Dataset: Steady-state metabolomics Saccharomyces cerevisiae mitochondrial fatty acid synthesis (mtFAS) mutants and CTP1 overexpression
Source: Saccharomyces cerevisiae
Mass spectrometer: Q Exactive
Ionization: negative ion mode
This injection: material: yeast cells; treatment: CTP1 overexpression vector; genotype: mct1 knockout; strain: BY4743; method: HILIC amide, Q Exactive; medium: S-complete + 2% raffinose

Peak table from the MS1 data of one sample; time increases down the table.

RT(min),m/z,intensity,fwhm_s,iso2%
7.91,253.093,6.3e6,13,-
7.91,353.018,1.6e6,10,-
7.92,218.022,1.7e6,17,-
7.93,180.060,5.4e6,2,-
7.93,117.075,6.5e6,2,-
7.93,113.036,2.0e6,2,-
7.93,130.092,1.7e6,2,-
7.93,288.055,1.3e6,8,-
7.93,291.067,2.4e6,12,-
7.93,182.071,2.3e6,11,-
7.93,180.056,1.7e6,4,-
7.93,136.077,1.3e6,11,-
7.94,116.074,3.5e6,6,-
7.94,564.184,2.3e6,11,-
7.95,187.073,3.0e6,9,-
7.95,164.044,2.3e6,11,-
7.95,113.036,2.2e6,4,-
7.95,208.062,2.6e6,11,-
7.95,281.018,2.4e6,12,-
7.95,106.041,1.8e6,3,-
7.96,417.060,3.2e6,10,-
7.96,171.041,2.9e6,10,-
7.96,279.992,1.0e7,9,-
7.96,421.078,3.6e6,14,-
7.96,181.064,2.1e6,8,-
7.96,419.056,1.5e6,8,-
7.96,203.068,1.3e6,7,-
7.96,253.999,1.3e6,12,-
7.97,119.051,5.5e6,13,-
7.97,249.981,9.6e6,12,-
7.97,217.991,6.9e6,13,-
7.97,132.868,1.9e6,12,-
7.97,155.010,1.6e6,23,-
7.98,93.035,4.3e6,13,-
7.98,181.077,1.6e6,11,-
7.98,236.002,2.7e6,12,-
7.99,115.921,3.0e6,7,-
7.99,384.126,4.8e6,12,-
7.99,401.093,2.8e6,11,-
7.99,124.008,2.3e6,5,-
